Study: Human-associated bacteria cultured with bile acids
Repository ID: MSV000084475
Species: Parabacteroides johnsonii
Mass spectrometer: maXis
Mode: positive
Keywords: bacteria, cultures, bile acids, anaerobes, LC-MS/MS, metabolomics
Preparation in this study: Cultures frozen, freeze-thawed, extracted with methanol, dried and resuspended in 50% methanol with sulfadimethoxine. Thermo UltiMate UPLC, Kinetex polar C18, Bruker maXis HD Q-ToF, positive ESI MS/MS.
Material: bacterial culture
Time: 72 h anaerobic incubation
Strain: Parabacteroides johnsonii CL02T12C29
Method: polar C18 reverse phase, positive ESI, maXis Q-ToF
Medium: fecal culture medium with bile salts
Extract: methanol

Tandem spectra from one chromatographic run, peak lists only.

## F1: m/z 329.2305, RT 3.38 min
mz_array <- c(329.2345, 168.1041, 284.1173, 98.9798, 196.9926, 324.8825, 173.0296, 120.0849, 112.1107, 175.9681, 165.0426, 199.1700, 264.8840, 182.9170, 156.0318, 171.9724, 209.1411, 231.1538, 111.9664, 236.8774, 240.8208, 219.1026)
intensity_array <- c(100, 31, 21, 17, 15, 15, 15, 13, 13, 13, 13, 13, 13, 12, 12, 12, 12, 12, 12, 12, 12, 11)

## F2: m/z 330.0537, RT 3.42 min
mz_array <- c(311.0825, 154.0646, 156.0098, 127.0504, 175.9856, 249.1725, 109.0474, 272.0245, 273.0810, 312.0895, 170.0527, 148.0580, 233.0320, 152.0462, 161.9617, 124.0708, 218.8628, 288.1280, 301.0891, 93.0439, 172.9482, 203.9131)
intensity_array <- c(100, 89, 71, 70, 54, 51, 47, 46, 42, 41, 40, 39, 39, 39, 37, 36, 35, 35, 35, 33, 33, 33)

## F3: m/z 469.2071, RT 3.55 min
mz_array <- c(243.0875, 378.1509, 379.1612, 244.0950, 128.0774, 337.8642, 357.4044, 242.0720, 312.8300, 315.7965, 165.8617, 115.9556, 278.1010, 350.2203, 196.1338, 378.2094, 381.9674, 348.8582, 228.0852, 116.0024, 324.2100, 209.0677)
intensity_array <- c(100, 49, 23, 18, 12, 10, 10, 9, 9, 9, 8, 8, 8, 8, 7, 7, 7, 7, 6, 6, 6, 6)

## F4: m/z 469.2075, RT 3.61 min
mz_array <- c(243.0865, 378.1524, 244.0878, 379.1633, 185.0973, 317.1337, 389.9568, 350.1558, 257.0739, 414.8578, 352.8511, 172.0898, 373.3171, 197.0428, 317.8657, 410.8136, 190.9199, 257.0949, 334.1777, 370.8616, 403.4935, 402.8077)
intensity_array <- c(100, 88, 45, 21, 10, 9, 9, 9, 8, 8, 8, 8, 7, 7, 7, 6, 6, 6, 6, 6, 6, 6)

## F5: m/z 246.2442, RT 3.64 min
mz_array <- c(246.2415, 228.0469, 204.0535, 88.0745, 106.0853, 212.0726, 229.2362, 160.9934, 214.0279, 145.0635, 176.0548, 216.0418, 102.0560, 177.9718, 206.0461, 198.0677, 205.9235, 173.0857, 184.0757, 131.9794, 110.0717, 165.9076)
intensity_array <- c(100, 32, 27, 22, 22, 21, 14, 12, 11, 11, 11, 11, 11, 11, 11, 11, 11, 10, 10, 10, 10, 10)

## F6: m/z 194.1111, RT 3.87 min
mz_array <- c(135.0447, 107.0484, 84.9627, 143.0078, 117.9338, 170.9525, 188.9239, 112.9648, 135.0969, 97.8802, 132.9663, 153.9924, 149.1075, 162.8991, 180.1268, 97.0307, 102.9879, 152.9027, 146.9483, 128.9870, 136.0472, 151.0878)
intensity_array <- c(100, 47, 15, 15, 14, 14, 12, 11, 11, 10, 10, 10, 10, 10, 10, 9, 9, 9, 8, 8, 8, 7)

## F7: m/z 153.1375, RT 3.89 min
mz_array <- c(153.1389, 125.1072, 119.0472, 120.0648, 132.0445, 85.9457, 112.9547, 99.0848, 92.9024, 109.0745, 83.9294, 129.9488, 125.0561, 118.9236, 127.9293, 95.0849, 98.0856, 136.9160)
intensity_array <- c(100, 9, 8, 8, 8, 8, 8, 7, 7, 6, 6, 6, 5, 5, 5, 5, 5, 5)

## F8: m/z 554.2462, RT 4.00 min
mz_array <- c(554.2451, 536.2310, 518.2219, 519.2332, 500.2186, 537.2332, 538.2495, 484.2469, 502.2590, 501.2206, 245.1695, 524.5972, 493.0923, 177.0593, 495.0074, 375.1917, 473.6903, 549.5413, 512.9760, 269.0437, 374.0154, 527.8680)
intensity_array <- c(100, 13, 4, 3, 2, 2, 2, 2, 2, 1, 1, 1, 1, 1, 1, 1, 1, 1, 1, 1, 1, 1)

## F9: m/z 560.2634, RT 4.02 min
mz_array <- c(560.2645, 554.2541, 378.0877, 434.7816, 140.0747, 332.3980, 465.2433, 147.0318, 510.2459, 211.0142, 454.0167, 557.2141, 557.2569, 371.1095, 319.0684, 189.1206, 370.9771, 522.3697, 399.9933, 401.9167, 319.2365, 211.1730)
intensity_array <- c(100, 5, 5, 5, 4, 4, 4, 4, 4, 4, 4, 4, 4, 4, 4, 4, 3, 3, 3, 3, 3, 3)

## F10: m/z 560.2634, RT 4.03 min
mz_array <- c(560.2689, 397.9732, 351.9051, 480.2112, 393.9558, 531.5319, 242.1163, 311.1422, 445.4730, 117.0224, 409.1372, 398.1078, 327.0201, 139.0861, 239.0470, 374.9058, 479.0074, 353.1314, 300.8411, 374.8355, 468.5463, 557.2159)
intensity_array <- c(100, 13, 11, 9, 9, 9, 9, 9, 8, 8, 8, 8, 8, 8, 8, 8, 8, 7, 7, 7, 7, 7)

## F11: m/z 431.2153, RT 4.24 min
mz_array <- c(150.0539, 319.2389, 132.0468, 371.8792, 337.0368, 296.2449, 347.8549, 107.0681, 270.0978, 274.0545, 95.0845, 213.1661, 293.0156, 337.2542, 345.2349, 90.9771, 227.1821, 227.1442, 239.1817, 300.9152, 412.8185, 105.0709)
intensity_array <- c(100, 19, 16, 15, 11, 11, 11, 11, 10, 10, 10, 10, 10, 10, 10, 9, 9, 9, 9, 9, 9, 8)

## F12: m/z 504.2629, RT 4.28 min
mz_array <- c(504.2634, 486.2539, 487.2552, 450.2371, 197.1324, 312.1004, 178.9223, 239.0010, 133.0490, 99.9870, 273.0562, 200.9887, 410.0292, 140.0628, 380.9247, 294.9316, 351.0413, 488.2495, 207.0302, 285.8731, 320.8814, 398.1912)
intensity_array <- c(100, 21, 10, 5, 4, 4, 4, 3, 3, 3, 3, 3, 3, 3, 3, 2, 2, 2, 2, 2, 2, 2)

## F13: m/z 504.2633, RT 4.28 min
mz_array <- c(504.2631, 486.2545, 469.2447, 487.2592, 294.9657, 247.1016, 278.1545, 449.1788, 280.9502, 163.0799, 395.0204, 465.2152, 491.7665, 460.2716, 156.9781, 191.0620, 460.7454, 226.9495, 331.0605, 442.2611, 458.2547, 502.3056)
intensity_array <- c(100, 26, 9, 9, 8, 8, 8, 8, 8, 7, 7, 7, 7, 7, 6, 6, 6, 6, 6, 6, 6, 6)

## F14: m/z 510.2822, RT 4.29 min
mz_array <- c(510.2788, 140.0694, 187.1506, 407.8620, 410.0649, 447.1053, 359.8788, 342.0426, 118.0056, 283.8562, 283.1726, 439.5184, 405.1827, 273.9480, 380.9728, 437.1440, 326.1321, 359.1400, 465.1422, 464.7731, 316.8778, 472.2681)
intensity_array <- c(100, 24, 13, 13, 13, 13, 12, 12, 12, 12, 11, 11, 10, 10, 10, 10, 9, 9, 9, 9, 9, 9)

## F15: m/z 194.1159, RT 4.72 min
mz_array <- c(135.0441, 107.0493, 194.1153, 188.9280, 89.0436, 150.9353, 83.9293, 101.9579, 139.8795, 161.9567, 186.9324, 178.9689, 108.0539, 133.0646, 136.0463, 180.9486, 88.9530, 163.9020, 147.9541, 155.8490, 109.9284, 130.8863)
intensity_array <- c(100, 58, 30, 16, 9, 7, 7, 7, 7, 7, 7, 6, 6, 6, 6, 6, 6, 6, 5, 5, 4, 4)

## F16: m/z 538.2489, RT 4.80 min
mz_array <- c(538.2508, 520.2426, 208.9667, 385.7590, 258.0274, 471.7878, 471.1851, 329.1041, 521.2366, 458.1501, 102.0213, 86.0602, 384.9256, 407.7312, 522.2244, 330.9289, 536.2123, 201.1624, 416.8498, 306.3135, 115.9632, 226.9704)
intensity_array <- c(100, 31, 11, 10, 10, 9, 9, 9, 8, 8, 7, 7, 6, 6, 6, 6, 6, 6, 6, 6, 5, 5)

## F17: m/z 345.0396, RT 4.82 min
mz_array <- c(299.0330, 241.0407, 258.0056, 345.0381, 131.0876, 178.9970, 304.1438, 181.8839, 246.8779, 255.0085, 340.8645, 263.2378, 170.9585, 197.1368, 120.9763, 149.9419, 169.9268, 299.1274, 183.8967, 285.1100, 285.9974, 223.0372)
intensity_array <- c(100, 71, 49, 31, 16, 16, 15, 13, 13, 13, 12, 12, 12, 12, 11, 11, 10, 10, 10, 10, 10, 10)

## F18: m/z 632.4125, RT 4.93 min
mz_array <- c(355.2631, 373.2742, 356.2676, 465.2552, 447.2380, 431.2791, 483.2627, 466.2600, 437.2734, 374.2755, 337.2527, 357.2680, 245.1521, 410.2609)
intensity_array <- c(100, 22, 22, 21, 17, 11, 6, 5, 5, 5, 4, 4, 4, 4)

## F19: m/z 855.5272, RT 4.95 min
mz_array <- c(855.5258, 465.2513, 447.2450, 466.2514, 483.2668, 355.2589, 448.2495, 429.2322, 427.1967, 651.8929, 449.2820, 774.2217, 471.6528, 751.3095, 448.1879, 455.2854, 97.0691, 354.2707, 450.2542, 245.0942, 606.1989, 749.3188)
intensity_array <- c(100, 72, 53, 22, 19, 19, 10, 10, 9, 7, 7, 7, 6, 6, 6, 6, 6, 5, 5, 5, 5, 5)

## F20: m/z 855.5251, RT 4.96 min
mz_array <- c(855.5338, 465.2527, 447.2406, 466.2564, 483.2577, 373.2792, 449.2489, 431.2795, 484.2570, 432.2769, 456.7548, 633.5748, 450.2639, 703.0328, 651.8753, 448.2471, 692.8917, 597.8722, 556.8347, 345.2043, 444.1852, 643.6987)
intensity_array <- c(100, 64, 34, 26, 13, 11, 11, 11, 10, 9, 9, 8, 8, 7, 7, 7, 7, 7, 7, 6, 6, 6)

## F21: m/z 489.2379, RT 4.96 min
mz_array <- c(465.2512, 447.2407, 431.2795, 411.2213, 453.2492, 80.9494, 429.2292, 433.2378, 456.2561, 227.1448, 328.0960, 393.2092, 483.2559, 225.1606, 411.7173, 355.2626, 253.2040, 295.2490, 386.8665, 395.0508, 396.2111, 450.3020)
intensity_array <- c(100, 78, 66, 26, 23, 20, 19, 17, 13, 10, 10, 10, 10, 10, 10, 10, 10, 9, 9, 9, 9, 8)

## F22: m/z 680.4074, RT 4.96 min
mz_array <- c(355.2608, 373.2767, 356.2681, 545.2137, 447.2437, 428.2756, 374.2826, 465.2620, 465.2379, 623.4069, 651.8849, 375.2693, 660.3934, 632.4039, 410.7602, 337.2498, 672.4077, 245.1573, 419.7534, 437.2707, 444.2050, 445.7114)
intensity_array <- c(100, 43, 33, 12, 11, 10, 9, 8, 7, 7, 7, 7, 7, 6, 6, 6, 6, 6, 5, 5, 5, 5)

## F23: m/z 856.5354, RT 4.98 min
mz_array <- c(856.5260, 447.2441, 465.2550, 432.3096, 414.3030, 466.2545, 355.2654, 484.2656, 431.2787, 373.2694, 483.2590, 453.2699, 678.4224, 708.2415, 460.1003, 449.2600, 563.0795, 158.1546, 742.3060, 523.1835, 617.6473, 637.7822)
intensity_array <- c(100, 84, 81, 46, 46, 35, 29, 23, 18, 15, 15, 12, 12, 12, 11, 11, 11, 10, 10, 10, 10, 10)

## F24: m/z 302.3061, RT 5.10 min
mz_array <- c(302.3033, 284.3015, 107.0853, 84.9606, 149.0132, 226.9399, 178.9610, 212.9504, 134.9612, 88.0782, 176.8842, 106.0856, 98.9859, 179.9319, 245.0725, 276.9051, 144.9951, 257.0942, 107.9732, 229.0386, 250.0049, 197.0121)
intensity_array <- c(100, 16, 11, 11, 10, 10, 9, 9, 9, 9, 8, 8, 8, 8, 7, 7, 7, 7, 7, 6, 6, 6)

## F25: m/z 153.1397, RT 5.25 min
mz_array <- c(153.1385, 96.0814, 113.9074, 98.0859, 123.0757, 84.9572, 112.1002, 125.0794, 124.0992, 115.9434, 118.9227, 100.9412, 123.1008)
intensity_array <- c(100, 15, 7, 6, 6, 6, 6, 6, 5, 5, 5, 4, 4)

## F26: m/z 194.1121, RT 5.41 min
mz_array <- c(135.0445, 107.0485, 132.9362, 148.1149, 128.9553, 186.9263, 163.0403, 126.9392, 141.9714, 152.9538, 154.9632, 108.0470, 140.9554, 153.9981, 92.0503, 131.9300, 164.9227, 113.9610, 136.9281, 108.9088, 153.0285, 135.0807)
intensity_array <- c(100, 58, 14, 10, 10, 9, 9, 8, 8, 8, 8, 7, 7, 7, 7, 7, 7, 7, 7, 7, 7, 6)

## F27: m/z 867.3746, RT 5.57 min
mz_array <- c(453.1651, 454.1716, 455.1702, 310.8646, 454.2487, 322.9903, 277.0663, 590.0800, 249.1846, 407.3603, 409.1986, 487.1231, 453.0832, 779.9313, 80.9456, 377.2272, 471.1739, 736.9787, 506.7245, 554.6974, 558.9242, 679.6198)
intensity_array <- c(100, 24, 12, 8, 8, 7, 6, 6, 6, 6, 5, 5, 5, 5, 5, 5, 5, 5, 4, 4, 4, 4)

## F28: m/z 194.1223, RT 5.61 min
mz_array <- c(135.0449, 107.0501, 134.8867, 108.0525, 136.1150, 121.0280, 159.9465, 137.0506, 170.9146, 127.9378, 168.9203, 182.9187, 84.9378, 116.9311, 178.9127, 136.9316)
intensity_array <- c(100, 27, 12, 9, 9, 8, 7, 6, 6, 5, 5, 5, 5, 4, 4, 4)

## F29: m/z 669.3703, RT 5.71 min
mz_array <- c(669.3745, 597.3082, 444.0270, 268.0656, 493.9944, 542.9550, 116.9952, 542.5443, 437.1730, 238.0864, 329.9786, 598.5690, 287.1543, 528.4017, 209.0483, 381.1365, 502.8792, 239.1752, 185.9250, 323.8053, 460.8941, 505.1985)
intensity_array <- c(100, 13, 13, 12, 12, 10, 10, 8, 8, 8, 8, 8, 8, 8, 7, 7, 7, 7, 7, 7, 7, 7)

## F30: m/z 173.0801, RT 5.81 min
mz_array <- c(90.9028, 131.9289, 80.9963, 126.9662, 171.1167, 99.0050, 102.9718, 116.9711, 148.9753, 88.9072, 92.9088, 113.9650, 151.9308, 89.9070, 107.9516, 125.9622, 157.9549)
intensity_array <- c(100, 30, 22, 15, 15, 14, 13, 12, 11, 10, 10, 9, 9, 8, 8, 8, 5)

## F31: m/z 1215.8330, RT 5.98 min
mz_array <- c(823.5399, 824.5430, 825.5455)
intensity_array <- c(100, 52, 18)

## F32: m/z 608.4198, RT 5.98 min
mz_array <- c(357.2790, 358.2834, 449.2587, 467.2708, 431.2462, 450.2611, 359.2884, 412.2690)
intensity_array <- c(100, 31, 22, 14, 13, 5, 4, 4)

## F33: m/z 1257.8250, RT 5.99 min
mz_array <- c(473.2408, 475.2393, 474.2443, 476.2405, 865.5356, 866.5294)
intensity_array <- c(100, 29, 22, 8, 7, 4)

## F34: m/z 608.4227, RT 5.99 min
mz_array <- c(357.2781, 358.2798, 449.2577, 431.2422, 467.2704, 339.2713, 450.2596, 247.1715, 403.2641, 403.7639, 412.2698, 432.2465)
intensity_array <- c(100, 35, 19, 14, 11, 8, 8, 6, 6, 5, 5, 4)

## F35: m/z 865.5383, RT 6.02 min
mz_array <- c(473.2413, 474.2437, 475.2376, 476.2456, 82.9459, 437.2708, 823.5384, 80.9487, 173.0266, 357.2709, 768.3466, 824.5408, 358.2881, 438.2732, 269.0506, 282.9302, 473.3064, 550.8007, 688.5079, 473.7069, 472.3193, 681.3435)
intensity_array <- c(100, 39, 35, 24, 22, 17, 15, 13, 12, 11, 11, 10, 9, 8, 8, 8, 8, 8, 8, 8, 8, 8)

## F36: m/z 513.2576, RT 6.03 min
mz_array <- c(415.2840, 449.2558, 467.2651, 431.2479, 413.2333, 450.2588, 215.1846, 416.2796, 235.1692, 428.0592, 254.2814, 397.1372, 430.2155, 414.9354, 453.2516, 416.2301, 433.2852, 507.1123, 227.1402, 163.1434, 185.0134, 368.1732)
intensity_array <- c(100, 39, 32, 31, 20, 18, 13, 12, 12, 12, 10, 10, 10, 9, 9, 9, 9, 9, 8, 8, 8, 8)

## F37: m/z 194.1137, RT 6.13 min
mz_array <- c(135.0444, 107.0491, 136.0445, 137.1339, 164.0552, 178.9181, 97.9328, 95.0521, 94.9444, 150.9360, 108.9120, 168.9278, 170.9186)
intensity_array <- c(100, 52, 18, 11, 11, 10, 9, 8, 8, 8, 7, 6, 5)

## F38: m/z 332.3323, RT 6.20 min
mz_array <- c(91.0553, 240.2684, 332.3283, 241.2696, 95.0867, 239.0126, 137.1065, 235.8705, 247.1214, 84.9580, 109.1011, 274.8416, 228.9502, 299.0590, 219.8734, 136.9730, 227.2019, 243.1080, 228.8403, 102.1270, 224.9368, 293.1245)
intensity_array <- c(100, 80, 52, 14, 11, 11, 10, 10, 10, 10, 10, 10, 9, 9, 9, 8, 8, 8, 8, 7, 7, 6)

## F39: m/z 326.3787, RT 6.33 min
mz_array <- c(326.3808, 186.2208, 160.9713, 227.8843, 310.2800, 117.9565, 171.1155, 205.0394, 100.9900, 126.9684, 202.8924, 172.1213, 187.2239, 217.8671, 157.0992, 159.1123, 237.0688, 215.8854, 265.1759, 207.8617, 310.3070, 84.9576)
intensity_array <- c(100, 36, 9, 8, 7, 6, 6, 6, 5, 5, 5, 5, 5, 5, 5, 5, 5, 4, 4, 4, 4, 4)

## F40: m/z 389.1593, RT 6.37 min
mz_array <- c(247.0475, 287.0544, 323.0773, 229.0342, 211.0232, 269.0464, 248.0405, 305.0656, 288.0562, 324.0840, 91.0521, 250.0487, 211.0559, 234.8047, 171.0096, 386.3812, 148.9596, 168.9490, 231.0339, 387.2294, 139.8860, 307.0676)
intensity_array <- c(100, 59, 51, 41, 28, 19, 17, 17, 15, 15, 13, 8, 8, 7, 7, 7, 7, 6, 6, 6, 6, 6)

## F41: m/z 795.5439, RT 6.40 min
mz_array <- c(795.5554, 184.0732, 656.2775, 226.9592, 433.1541, 718.9346, 505.5170, 203.1021, 666.9840, 201.1607, 539.9737, 135.1153, 524.0526, 675.1262, 272.8665, 255.9529, 259.0678, 293.0715, 332.8550, 365.1719, 708.5228, 334.1053)
intensity_array <- c(100, 13, 12, 9, 8, 8, 8, 8, 8, 7, 7, 7, 7, 7, 7, 6, 6, 6, 6, 6, 6, 6)

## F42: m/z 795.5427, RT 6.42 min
mz_array <- c(795.5492, 736.5682, 86.0973, 358.8552, 305.9967, 183.0264, 164.9228, 621.1076, 731.0306, 214.9893, 708.9576, 393.6924, 792.5451, 556.1210, 613.6022, 431.0469, 521.1474, 614.1104, 645.0212, 755.0285, 416.8419, 568.9887)
intensity_array <- c(100, 8, 7, 6, 6, 6, 6, 6, 6, 5, 5, 5, 5, 5, 5, 5, 5, 5, 5, 5, 5, 5)

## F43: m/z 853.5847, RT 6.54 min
mz_array <- c(853.5843, 792.5895, 668.5832, 725.5236, 214.1503, 789.6326, 204.0891, 462.7702, 787.2258, 289.2519, 156.9455, 515.7860, 165.0535, 753.9684, 203.1339, 337.1677, 226.9559, 154.8786, 559.0182, 737.5035, 260.9462, 268.8172)
intensity_array <- c(100, 15, 11, 11, 8, 8, 7, 7, 7, 7, 6, 6, 6, 6, 6, 6, 6, 5, 5, 5, 5, 5)

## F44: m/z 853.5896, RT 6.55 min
mz_array <- c(853.5892, 792.5886, 851.6888, 668.6115, 316.2320, 313.8141, 781.2256, 279.0201, 114.0528, 492.0523, 586.9921, 431.1617, 849.5700, 390.9673, 400.8992, 510.8983, 557.7655, 115.9619, 444.7587, 607.6870, 584.0710, 587.9803)
intensity_array <- c(100, 9, 7, 7, 7, 6, 6, 6, 5, 5, 5, 5, 5, 4, 4, 4, 4, 4, 4, 4, 4, 4)

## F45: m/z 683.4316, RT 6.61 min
mz_array <- c(683.4364, 591.0552, 184.0773, 345.2528, 331.9143, 573.3447, 379.1211, 571.2502, 613.3418, 283.8266, 467.2630, 105.1037, 116.0695, 585.0449, 104.1061, 680.5477, 299.0775, 106.0499, 309.0198, 269.1974, 264.2761, 366.1175)
intensity_array <- c(100, 9, 8, 8, 8, 7, 7, 7, 6, 6, 6, 6, 6, 6, 6, 6, 6, 6, 6, 5, 5, 5)

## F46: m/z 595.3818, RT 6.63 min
mz_array <- c(595.3854, 184.0787, 592.3732, 121.0301, 236.9423, 362.9824, 299.1255, 469.3096, 88.0756, 172.9831, 243.1199, 407.3278, 451.2620, 394.8194, 560.0883, 213.0572, 502.1449, 111.0420, 491.7575, 173.0128, 192.9753, 292.8803)
intensity_array <- c(100, 13, 12, 9, 8, 8, 8, 7, 7, 7, 7, 7, 7, 6, 6, 6, 6, 6, 6, 6, 6, 6)

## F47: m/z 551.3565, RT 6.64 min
mz_array <- c(551.3577, 184.0722, 184.0945, 82.9497, 219.0005, 292.1544, 360.7585, 183.0392, 167.9815, 440.1813, 111.1147, 128.9821, 417.1945, 173.0283, 239.8740, 321.8795, 231.1814, 227.1312, 315.2735, 425.1892, 421.1967, 151.0351)
intensity_array <- c(100, 13, 8, 7, 7, 7, 7, 6, 6, 6, 6, 6, 6, 6, 5, 5, 5, 5, 5, 5, 5, 4)

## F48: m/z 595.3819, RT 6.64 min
mz_array <- c(595.3821, 200.1689, 183.1179, 345.2407, 416.0365, 295.1908, 304.1875, 225.0766, 328.2636, 145.9063, 252.8735, 264.1335, 283.0958, 337.8220, 421.2878, 184.1099, 226.1812, 438.8594, 468.2016, 527.0446, 533.0656, 359.2077)
intensity_array <- c(100, 9, 8, 8, 8, 8, 8, 7, 7, 6, 6, 6, 6, 6, 6, 6, 6, 6, 6, 6, 6, 5)

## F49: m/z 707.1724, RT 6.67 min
mz_array <- c(184.0727, 707.1661, 185.0770, 124.9994, 640.4066, 372.8660, 117.0940, 101.1337)
intensity_array <- c(100, 47, 23, 7, 6, 5, 4, 4)

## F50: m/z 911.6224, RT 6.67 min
mz_array <- c(911.6230, 283.0151, 502.3341, 305.9772, 724.4162, 741.5054, 169.0736, 213.0421, 798.0440, 471.2861, 493.0481, 611.2255, 284.9106, 874.4291, 496.3170, 865.9988, 315.1843, 625.0377, 561.6882, 434.9895, 857.3791, 351.3114)
intensity_array <- c(100, 19, 15, 10, 10, 10, 10, 10, 9, 9, 9, 9, 8, 8, 8, 8, 8, 8, 8, 7, 7, 7)

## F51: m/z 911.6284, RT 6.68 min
mz_array <- c(911.6320, 86.0974, 123.0077, 396.1048, 249.1725, 319.2216, 392.9268, 164.9285, 577.1794, 119.9498, 385.2021, 294.0320, 641.0545, 245.1936, 486.2738, 115.9638, 289.0159, 393.1876, 631.0690, 652.0208, 682.4142, 283.0183)
intensity_array <- c(100, 17, 10, 10, 9, 8, 8, 7, 7, 7, 7, 6, 6, 6, 6, 6, 6, 6, 6, 6, 6, 6)

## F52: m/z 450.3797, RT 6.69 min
mz_array <- c(184.0714, 145.1250, 141.0897, 192.0286, 175.0297, 234.0764, 393.2456, 283.2789, 80.9487, 320.7843, 105.0685, 149.9829, 299.0997, 166.1589, 179.0193, 231.0686, 87.1013, 230.8712, 116.9837, 153.9875, 157.0341, 109.0996)
intensity_array <- c(100, 99, 31, 31, 30, 29, 29, 28, 26, 25, 24, 24, 24, 22, 22, 22, 22, 22, 21, 21, 21, 20)

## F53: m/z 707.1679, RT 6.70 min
mz_array <- c(184.0742, 707.1694, 185.0766, 86.0971, 274.2721)
intensity_array <- c(100, 63, 6, 6, 5)

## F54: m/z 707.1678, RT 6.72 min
mz_array <- c(707.1685, 184.0732, 455.3346, 223.0598, 186.0751, 80.9472, 287.0031)
intensity_array <- c(100, 60, 5, 4, 3, 3, 3)

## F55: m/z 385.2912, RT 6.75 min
mz_array <- c(385.2908, 184.0725, 371.2561, 383.2845, 344.0687, 90.9785, 328.0874, 82.9444, 286.1183, 148.0968, 165.0818, 136.0939, 144.0676, 292.2284, 177.0552, 307.3012, 322.1216, 85.0998, 184.8927, 130.0499, 243.0526, 382.3215)
intensity_array <- c(100, 14, 11, 9, 9, 8, 8, 7, 7, 7, 7, 7, 6, 6, 6, 6, 6, 5, 4, 4, 3, 3)

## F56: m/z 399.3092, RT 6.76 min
mz_array <- c(399.3094, 184.0697, 326.9874, 141.0676, 184.8840, 327.1338, 143.0103, 234.0399, 249.9286, 391.2226, 107.0859, 238.0224, 189.0223, 343.2238, 237.1167, 100.9579, 172.0307, 128.9525, 228.2369, 335.2944, 341.2116, 312.2968)
intensity_array <- c(100, 19, 14, 13, 12, 12, 11, 11, 11, 11, 11, 10, 10, 10, 10, 9, 8, 8, 7, 7, 7, 7)

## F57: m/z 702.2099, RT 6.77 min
mz_array <- c(184.0738, 223.0650, 299.0634, 124.9979)
intensity_array <- c(100, 12, 6, 4)

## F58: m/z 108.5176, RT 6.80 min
mz_array <- c(98.9605, 101.9478, 97.0131, 97.9527, 80.9411, 79.0005, 75.9463, 98.9860, 87.9204, 87.9011, 99.0417)
intensity_array <- c(100, 77, 62, 59, 33, 27, 25, 24, 21, 19, 13)

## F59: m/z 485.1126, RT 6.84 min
mz_array <- c(485.1093, 426.1685, 224.0210, 447.0491, 225.8698, 90.9801, 202.0491, 483.2653, 233.1755, 77.9683, 482.3879, 177.0838, 229.0320, 173.0778, 192.9282, 157.0845, 207.9297, 211.0951, 184.8907, 221.1096, 262.9700, 384.8050)
intensity_array <- c(100, 22, 21, 19, 18, 17, 17, 17, 16, 15, 15, 14, 14, 14, 13, 13, 13, 13, 12, 12, 12, 12)

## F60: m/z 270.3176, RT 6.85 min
mz_array <- c(270.3150, 186.2211, 184.2054, 164.9295, 90.9717, 149.0735, 102.0889, 158.1947, 187.2390, 242.1406, 184.0843, 221.0319, 236.8831, 231.1185, 252.0965, 102.1255, 83.0848, 188.1035, 183.0115, 136.0625, 100.1126, 109.1035)
intensity_array <- c(100, 24, 4, 3, 3, 2, 2, 2, 2, 2, 2, 2, 2, 2, 2, 2, 2, 2, 2, 2, 2, 2)

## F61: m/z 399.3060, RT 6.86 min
mz_array <- c(399.3074, 115.9638, 184.8882, 379.3160, 120.0779, 264.2685, 310.2906, 160.9919, 316.9827, 150.9589, 88.1154, 201.0461, 397.2940, 121.0682, 166.0866, 219.1265, 133.9766, 135.9696, 263.8899, 296.2900, 371.2450, 152.1468)
intensity_array <- c(100, 32, 23, 18, 15, 15, 14, 13, 13, 13, 12, 12, 12, 12, 12, 12, 11, 11, 11, 11, 10, 10)

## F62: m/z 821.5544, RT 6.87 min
mz_array <- c(766.5680, 821.5542, 642.5790, 643.5803, 767.5704, 86.0964, 146.9798, 501.1543, 740.4165, 549.0272, 768.5981, 128.9529, 207.0558, 414.2731, 447.2751, 765.6566, 375.0824, 482.7424, 599.1113, 819.0392, 411.2287, 637.5669)
intensity_array <- c(100, 89, 61, 40, 21, 12, 11, 9, 8, 8, 7, 7, 7, 6, 6, 6, 6, 6, 6, 6, 6, 6)

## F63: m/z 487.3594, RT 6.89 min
mz_array <- c(487.3598, 485.1068, 95.0893, 285.1208, 161.1350, 184.9589, 284.8123, 80.0509, 90.9778, 387.2910, 441.3372, 368.6742, 374.0728, 240.2412, 371.1709, 171.0374, 309.0420, 346.1500, 351.2755, 216.9205, 329.1736, 356.2594)
intensity_array <- c(100, 9, 6, 6, 6, 6, 6, 5, 5, 5, 5, 5, 5, 5, 5, 5, 4, 4, 4, 4, 4, 4)
